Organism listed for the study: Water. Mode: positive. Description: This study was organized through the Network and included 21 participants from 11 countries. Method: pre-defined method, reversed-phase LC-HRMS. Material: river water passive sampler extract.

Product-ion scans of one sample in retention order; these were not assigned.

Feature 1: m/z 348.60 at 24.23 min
strong (>30%): 210.1028 210.1089 210.1130 326.9640 327.0731 327.0782 340.3952
medium (5-30%): 57.0683 95.0840 109.0996 164.9154 164.9226 184.8854 192.0991 203.0513 233.0368 324.3268 327.9699 328.0793 328.0844 340.3900 343.2216

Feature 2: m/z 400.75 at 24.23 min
strong (>30%): 95.0840 109.0996 164.9154 164.9208 184.8816 184.8854 184.8912 283.2542 283.2637 284.2664 311.2890 311.2940 311.2989 311.3039 327.0782 327.0833 328.0767 369.1198 385.2288 385.2784 399.1789 399.1873

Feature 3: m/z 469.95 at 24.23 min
strong (>30%): 164.9190 387.1157 443.1796 443.3274 457.3553 459.1825
medium (5-30%): 57.0683 184.8873 293.0647 349.1349 388.1162 444.1820 457.2923 457.3133 458.3466

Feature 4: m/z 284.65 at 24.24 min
strong (>30%): 55.0512 55.0533 57.0682 57.0703 69.0681 71.0846 81.0680 83.0851 89.0555 89.0595 95.0825 109.0980 121.1018 201.0396 201.0436 201.0476 202.0460 250.9691 266.9935 267.0003 279.0873 279.0944

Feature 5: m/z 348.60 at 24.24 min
strong (>30%): 210.1065 210.1106 326.9558 326.9634 326.9685 327.0700 327.0751 327.0802 340.3920
medium (5-30%): 57.0671 73.0449 81.0680 81.0706 98.9805 109.0965 164.9169 192.0948 192.0987 324.3212 332.3311 340.3868 341.2628

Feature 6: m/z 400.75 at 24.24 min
strong (>30%): 89.0555 109.0994 123.1168 164.9187 171.1345 180.8946 184.8851 184.8889 184.8947 200.8625 283.2538 283.2632 283.2726 311.2934 327.0675 327.0802 328.0787 369.1219 373.2382 385.2336 399.1726 399.1782

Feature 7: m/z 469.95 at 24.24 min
strong (>30%): 89.0568 133.0866 283.1781 387.1095 443.1818 457.3485
medium (5-30%): 85.0971 164.9205 177.1101 239.1514 349.1342 441.2600 443.3266 443.3414 444.1783 457.2915 458.3488 459.1726

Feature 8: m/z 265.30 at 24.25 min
strong (>30%): 256.2607 256.2652
medium (5-30%): 55.0523 57.0682 71.0834 74.0586 88.0739 102.0897 158.1517 257.2639 257.2684
weak (<5%): 69.0669 71.0869 74.0562 79.0533 81.0680 95.0839 102.0939 105.0670 116.1043 116.1074 257.2797

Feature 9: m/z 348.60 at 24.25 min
strong (>30%): 57.0661 57.0682 89.0582 98.9832 210.1004 210.1065 210.1106 326.9583 327.0700 327.0776 327.0827 340.3868 340.3946
medium (5-30%): 71.0822 109.0980 109.1009 192.0987 203.0510 326.9634 327.0624 328.9667 332.3234

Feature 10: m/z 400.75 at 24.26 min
strong (>30%): 109.0980 133.0850 164.9169 164.9205 171.1327 171.1363 184.8832 283.2514 283.2561 283.2608 311.2885 311.2934 327.0725 327.0776 327.0878 369.1273 369.1327 399.1782
medium (5-30%): 89.0582 184.8870 381.3091 399.1726

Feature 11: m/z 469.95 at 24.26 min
strong (>30%): 387.1206 443.1818 457.3455 458.3488 459.1726
medium (5-30%): 89.0582 133.0850 164.9169 184.8851 388.1211 441.2570 443.3355 444.1812 444.1960 449.3590 457.2855 461.1843

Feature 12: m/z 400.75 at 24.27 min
strong (>30%): 57.0693 109.0952 164.9189 184.8892 283.2660 284.2686 311.2889 312.2978 327.0756 369.1197 385.2838 385.2948 399.1844
medium (5-30%): 385.2314

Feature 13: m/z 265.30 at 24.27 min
strong (>30%): 256.2633
medium (5-30%): 55.0534 57.0683 71.0847 81.0669 88.0741 95.0826 102.0898 109.0981 158.1519 256.2835 257.2643 257.2688
weak (<5%): 69.0682 74.0551 74.0575 95.0854 107.0840 116.1060 241.0659 256.2903 258.2650

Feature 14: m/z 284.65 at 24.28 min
strong (>30%): 55.0534 57.0683 67.0519 69.0682 71.0847 81.0669 83.0813 89.0570 95.0840 107.0826 109.0967 201.0439 250.9672 267.0030 279.0901 280.0900 282.2273 282.2745
medium (5-30%): 88.0714 131.0846 164.9189

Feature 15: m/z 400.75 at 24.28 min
strong (>30%): 83.0839 89.0556 109.0981 123.1154 133.0852 164.9171 164.9207 184.8854 283.2565 283.2612 311.2840 311.2914 311.2964 327.0705 327.0806 327.0857 327.0908 369.1251 375.2185 383.1787 385.2976 399.1760

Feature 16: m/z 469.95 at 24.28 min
strong (>30%): 164.9189 387.1128 443.1794 443.3391 444.1759 457.3492 459.1793
medium (5-30%): 109.0981 133.0836 180.8930 184.8911 388.1189 441.2635 457.2921 458.3434 458.3585 459.1613 459.2996 461.1759

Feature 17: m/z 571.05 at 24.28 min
strong (>30%): 89.0583 133.0852 184.8835 327.1974 499.2401 500.2412 515.2535 517.3141 517.3715 531.2446 531.3870 545.3865 545.4029 545.4160 547.2338 547.3553 555.2991 555.3123 561.3660
medium (5-30%): 180.8949 443.1794 531.2317

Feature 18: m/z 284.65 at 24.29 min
strong (>30%): 55.0524 57.0683 67.0531 69.0705 71.0835 83.0826 85.1011 89.0556 89.0583 109.0967 201.0399 201.0439 201.0518 250.9672 279.0877 279.0948
medium (5-30%): 81.0656 95.0840 109.0996 121.1004 266.9961 279.0995

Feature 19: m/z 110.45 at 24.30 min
strong (>30%): 51.0220 55.0534 58.0630 59.0729 62.9274 65.0361 67.0519 77.0370 79.0522 80.9721 91.0525 93.0431
medium (5-30%): 53.0359 53.0380 55.0149 55.0170 57.0683 64.9252 69.0425 69.0682 81.0681 81.0707

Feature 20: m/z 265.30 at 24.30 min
strong (>30%): 256.2633
medium (5-30%): 57.0683 69.0658 69.0682 71.0835 88.0741 102.0884 256.2723 257.2666
weak (<5%): 55.0524 74.0563 81.0707 95.0826 105.0700 109.0996 109.1025 116.1030 116.1060 130.1204 133.1014 158.1501 256.2948

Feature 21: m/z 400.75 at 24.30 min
strong (>30%): 89.0610 109.0996 164.9189 164.9244 180.8911 184.8854 184.8892 186.9085 283.2542 283.2636 284.2639 311.2914 311.3013 327.0654 327.0730 327.0806 327.0883 369.1197 381.2576 381.2686 399.1704 399.1760

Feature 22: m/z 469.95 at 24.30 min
strong (>30%): 164.9171 387.1156 443.1706 443.3332 444.1730 457.2921 457.3492 459.1793
medium (5-30%): 184.8854 388.1106 458.3494

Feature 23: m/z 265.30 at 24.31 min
strong (>30%): 256.2634 256.2679
medium (5-30%): 55.0524 57.0683 69.0693 71.0835 81.0656 88.0728 102.0898 102.0941 158.1519 241.0660 256.2791 256.2926 257.2644 257.2689
weak (<5%): 69.0670 74.0599 121.0989 225.0720 256.2881 258.2718

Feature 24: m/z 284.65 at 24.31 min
strong (>30%): 55.0524 55.0545 57.0661 57.0693 69.0682 69.0705 69.0728 81.0669 81.0707 83.0814 89.0557 89.0596 95.0827 107.0812 107.0841 201.0379 201.0459 250.9695 266.9962 279.0901 279.0948 282.2864

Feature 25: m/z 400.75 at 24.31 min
strong (>30%): 109.0996 164.9226 184.8873 200.8628 283.2637 284.2687 311.2939 312.2954 327.0782 369.1306 381.2577 385.2398 399.1761
medium (5-30%): 180.8911 385.2811 388.3928

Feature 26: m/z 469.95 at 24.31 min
strong (>30%): 164.9208 387.1074 387.1212 443.1766 443.3333 444.1790 457.2863 457.3553 459.1824
medium (5-30%): 184.8892 441.2578 444.3329 455.2742 457.3223

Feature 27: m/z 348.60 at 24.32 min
strong (>30%): 89.0583 210.1048 210.1089 210.1130 326.9563 326.9665 327.0782 340.3900 340.3952
medium (5-30%): 57.0683 73.0438 83.0839 109.0982 164.9190 164.9226 192.0952 210.0987 326.9716 328.0767 340.3745 341.3931 341.3983

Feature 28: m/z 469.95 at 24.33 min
strong (>30%): 387.1102 443.1796 443.3421 444.1879 457.2863 457.3433 457.3583 459.1794
medium (5-30%): 164.9190 184.8854 200.8589 388.1190 441.2578 443.3303 457.3073 458.3526

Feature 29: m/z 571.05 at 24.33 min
strong (>30%): 89.0570 133.0836 177.1104 327.2000 371.2265 499.2371 555.2959 555.3124
medium (5-30%): 164.9190 281.0565 415.2487 443.1736 500.2351 500.2508 517.3557 531.2383 531.2675 532.2645 545.4129 547.2307 561.3727

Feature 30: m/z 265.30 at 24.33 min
strong (>30%): 256.2612 256.2657
medium (5-30%): 55.0514 55.0534 57.0683 69.0682 71.0835 71.0859 81.0669 88.0728 102.0870 102.0899 102.0927 158.1520 256.2859 257.2622 257.2690
weak (<5%): 67.0531 69.0717 95.0827 116.1046 256.2904

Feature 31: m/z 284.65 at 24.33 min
strong (>30%): 55.0524 57.0704 67.0531 69.0659 69.0705 81.0682 89.0583 95.0827 201.0420 266.9963 279.0949
medium (5-30%): 71.0823 83.0814 93.0703 97.0973 107.0826 133.0836 147.1147 164.9172 250.9585 280.0925 282.2794

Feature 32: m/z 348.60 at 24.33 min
strong (>30%): 210.1069 210.1130 326.9615 327.0732 340.3901 340.3979 341.3958
medium (5-30%): 69.0705 71.0823 73.0450 81.0682 184.8874 192.0952 192.0991 203.0514 326.9666 326.9742 327.0681 328.0793 335.1193 340.3772 341.4035

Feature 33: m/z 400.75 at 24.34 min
strong (>30%): 81.0682 89.0570 109.0967 164.9172 164.9208 283.2543 283.2614 311.2891 311.2940 327.0681 327.0783 327.0859 381.2550 381.2605 381.2660 381.2715 385.2950 399.1818
medium (5-30%): 57.0683 180.8931 385.2289 399.1762

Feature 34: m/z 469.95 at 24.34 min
strong (>30%): 164.9190 180.8931 387.1158 443.1826 443.3363 444.1791 457.2984 457.3524 459.1796
medium (5-30%): 184.8836 388.1163 441.2668 458.3527

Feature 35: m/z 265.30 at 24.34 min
strong (>30%): 256.2612
medium (5-30%): 55.0524 57.0693 69.0682 71.0823 71.0847 74.0587 88.0754 102.0899 102.0927 158.1520 256.2837 257.2599 257.2644 257.2712
weak (<5%): 67.0520 67.0554 74.0563 81.0682 95.0827 109.0996 241.0683

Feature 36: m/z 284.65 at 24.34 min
strong (>30%): 55.0514 57.0672 57.0693 69.0670 71.0847 81.0682 81.0707 89.0557 89.0583 95.0813 95.0841 109.0982 109.1011 201.0400 201.0440 201.0480 250.9651 266.9940 266.9986 279.0832 279.0879 279.0949

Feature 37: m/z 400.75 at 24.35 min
strong (>30%): 95.0841 109.0982 164.9172 164.9208 180.8949 184.8855 283.2567 283.2614 283.2708 311.2916 311.3064 327.0783 328.0844 369.1199 381.2468 381.2550 381.2687 381.2742 382.2617 386.9308 399.1706 399.1846

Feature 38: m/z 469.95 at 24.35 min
strong (>30%): 164.9154 180.8931 387.1103 388.1080 441.2638 443.1797 443.3275 444.1762 457.2954 457.3494 459.1765
medium (5-30%): 184.8855 327.0808 444.3360 447.3535 458.3587

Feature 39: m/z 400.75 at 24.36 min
strong (>30%): 164.9207 184.8910 283.2634 311.2887 311.3011 327.0753 381.2628 399.1757
medium (5-30%): 95.0867 180.8947 200.8587 215.1277 369.1222 382.2585 383.3186 385.2450 385.2891

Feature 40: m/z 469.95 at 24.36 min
strong (>30%): 164.9188 387.1098 443.1821 443.3270 444.1845 457.2918 457.3399 457.3549 459.1790
medium (5-30%): 57.0672 89.0582 133.0835 184.8872 388.1186 443.3388 458.3552

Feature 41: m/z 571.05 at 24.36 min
strong (>30%): 133.0851 164.9170 443.1821 499.2367 500.2409 517.3553 531.2379 531.2540 532.2510 545.4026 547.2236 555.2987 561.3789
medium (5-30%): 89.0582 184.8853 327.1998 515.2373 518.3488 531.2249 531.3802 533.2717 555.2855

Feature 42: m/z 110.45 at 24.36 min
strong (>30%): 51.0219 55.0523 58.0619 58.0641 62.9274 65.0361 67.0530 77.0369 79.0521 80.9721 91.0525 93.0417
medium (5-30%): 50.0142 53.0379 57.0682 59.0707 64.9252 69.0436 69.0681 80.9759 81.0681 93.0471

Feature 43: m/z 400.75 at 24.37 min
strong (>30%): 164.9170 283.2610 311.2937 327.0779 381.2628
medium (5-30%): 71.0834 180.8891 184.8910 186.9122 284.2637 301.1387 369.1330 382.2557 385.2891 393.2852 399.1757

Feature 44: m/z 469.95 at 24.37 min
strong (>30%): 164.9188 184.8872 387.1126 443.1851 443.3240 444.1845 457.2949 457.3489 457.3609 459.1700 459.1820
medium (5-30%): 133.0851 180.8947 293.0692 458.2950

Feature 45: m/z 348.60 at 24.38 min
strong (>30%): 210.1089 327.0731 340.3900
medium (5-30%): 57.0672 60.0773 69.0670 95.0813 164.9208 184.8892 192.0971 203.0453 326.9690 327.9673 328.0817 328.9545 331.2167 332.3316 334.2306 338.3366 340.3537 341.2633 341.3930

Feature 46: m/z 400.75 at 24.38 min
strong (>30%): 164.9172 283.2518 283.2589 283.2636 283.2683 311.2964 327.0731 327.0781 327.0832 381.2576 381.2631 381.2740
medium (5-30%): 109.1011 164.9244 180.8930 184.8873 200.8608 327.0654 369.1278 382.2615 399.1760 399.1816

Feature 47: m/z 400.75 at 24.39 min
strong (>30%): 57.0704 109.0996 164.9172 184.8816 184.8911 200.8608 283.2589 283.2683 311.2939 327.0781 369.1224 381.2603 382.2643 385.2315 385.2921 399.1816
medium (5-30%): 81.0682 312.2928

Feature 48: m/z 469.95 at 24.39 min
strong (>30%): 164.9172 387.1101 443.1736 443.3302 457.2982 457.3462 459.1733
medium (5-30%): 180.8949 184.8835 200.8608 388.1161 443.2179 444.1790 444.3328 448.2653 458.3555 460.1786

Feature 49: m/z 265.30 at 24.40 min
strong (>30%): 256.2634 256.2679
medium (5-30%): 55.0534 57.0672 57.0693 71.0835 88.0741 102.0870 102.0898 158.1501 257.2666 257.2756
weak (<5%): 69.0670 69.0693 71.0468 74.0575 88.0780 95.0840 116.1076 158.1466 241.0638 256.2881

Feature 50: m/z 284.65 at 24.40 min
strong (>30%): 55.0524 57.0683 57.0704 69.0658 69.0682 71.0859 81.0656 88.0728 89.0543 89.0583 164.9190 201.0419 201.0479 201.0519 250.9673 250.9717 266.9962 267.0008 279.0831 279.0878 279.0948 282.2746

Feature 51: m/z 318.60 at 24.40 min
strong (>30%): 135.0389 161.0943 312.3276 312.3574
medium (5-30%): 55.0513 57.0661 60.0784 71.0835 89.0570 109.0996 146.0694 162.0972 177.0506 215.0250 311.1602 311.1726 311.2840 311.2964 312.1689 313.3257 313.3630 314.3304

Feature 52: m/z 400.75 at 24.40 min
strong (>30%): 69.0682 109.0996 164.9190 184.8892 200.8628 283.2589 311.2915 327.0756 369.1279 381.2631 385.2315 399.1761
medium (5-30%): 133.0836 180.8911 377.3017 382.2615

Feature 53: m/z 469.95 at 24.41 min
strong (>30%): 164.9190 184.8911 387.1074 441.2578 443.1825 443.3332 444.1731 444.1879 457.3042 457.3433 459.1764
medium (5-30%): 383.1431 458.3495

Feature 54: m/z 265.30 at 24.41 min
strong (>30%): 256.2611 256.2656
medium (5-30%): 55.0513 57.0683 69.0682 71.0835 71.0859 74.0587 81.0682 88.0741 102.0870 102.0898 116.1060 158.1519 256.2926 257.2599 257.2666
weak (<5%): 79.0509 95.0840 147.1147 256.2881 257.2824

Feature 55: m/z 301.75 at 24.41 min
strong (>30%): 135.0422 161.0961
medium (5-30%): 55.0513 55.0534 57.0683 69.0670 69.0693 83.0826 85.0985 91.0526 95.0813 95.0840 109.0996 146.0694 164.9136 164.9226 177.0525 184.8854 184.8911 294.1327 294.2410 298.3101

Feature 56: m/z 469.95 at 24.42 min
strong (>30%): 89.0596 133.0868 164.9172 387.1157 443.1884 443.2032 443.3332 444.1819 457.2982 457.3463 459.1734
medium (5-30%): 184.8854 444.1938 458.3555

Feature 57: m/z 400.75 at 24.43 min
strong (>30%): 57.0693 95.0840 133.0836 164.9154 164.9208 180.8949 184.8873 283.2495 283.2613 283.2660 311.2815 311.2890 311.2939 327.0629 327.0731 327.0807 381.2522 381.2604 381.2686 381.2741 399.1732 399.1816

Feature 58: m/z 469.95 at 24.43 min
strong (>30%): 89.0583 133.0852 164.9190 283.1739 387.1046 443.1736 443.2002 443.3332 444.1819 455.3041 457.2982 457.3282 457.3432 459.1764
medium (5-30%): 180.8949 184.8873 441.2666 444.3210

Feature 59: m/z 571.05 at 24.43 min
strong (>30%): 89.0557 89.0596 133.0836 443.1736 499.2433 499.2559 517.3141 517.3206 517.3493 517.3557 531.2415 531.2480 531.2577 531.4000 533.2819 545.4030 547.2339 547.2405 555.2958 555.3124 555.3223 559.2925

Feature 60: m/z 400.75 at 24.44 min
strong (>30%): 57.0672 133.0852 164.9190 184.8835 184.8911 283.2542 283.2636 283.2707 284.2686 311.2815 311.2914 311.2964 327.0731 327.0782 327.0858 369.1198 369.1279 381.2494 381.2631 385.2921 399.1760 399.1844

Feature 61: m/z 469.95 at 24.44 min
strong (>30%): 164.9190 184.8854 327.0756 387.1129 441.2548 443.1854 443.3332 444.1819 457.2922 457.3042 457.3492 458.3465 459.1824
medium (5-30%): 439.3107 444.3328 449.2943

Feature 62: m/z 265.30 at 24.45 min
strong (>30%): 256.2631
medium (5-30%): 55.0534 57.0693 60.0425 69.0669 71.0822 74.0586 88.0727 102.0897 158.1500 257.2641 258.2738
weak (<5%): 58.0694 74.0610 93.0661 95.0839 116.1059 119.0850 145.0970 158.1464 158.1535 241.0657

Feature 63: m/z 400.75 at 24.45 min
strong (>30%): 81.0681 89.0569 109.0995 133.0834 164.9188 184.8833 184.8890 283.2539 283.2657 311.2936 311.2986 327.0727 327.0804 327.0854 381.2545 381.2600 381.2655 399.1812
medium (5-30%): 95.0839 381.2490 381.2737 399.1672
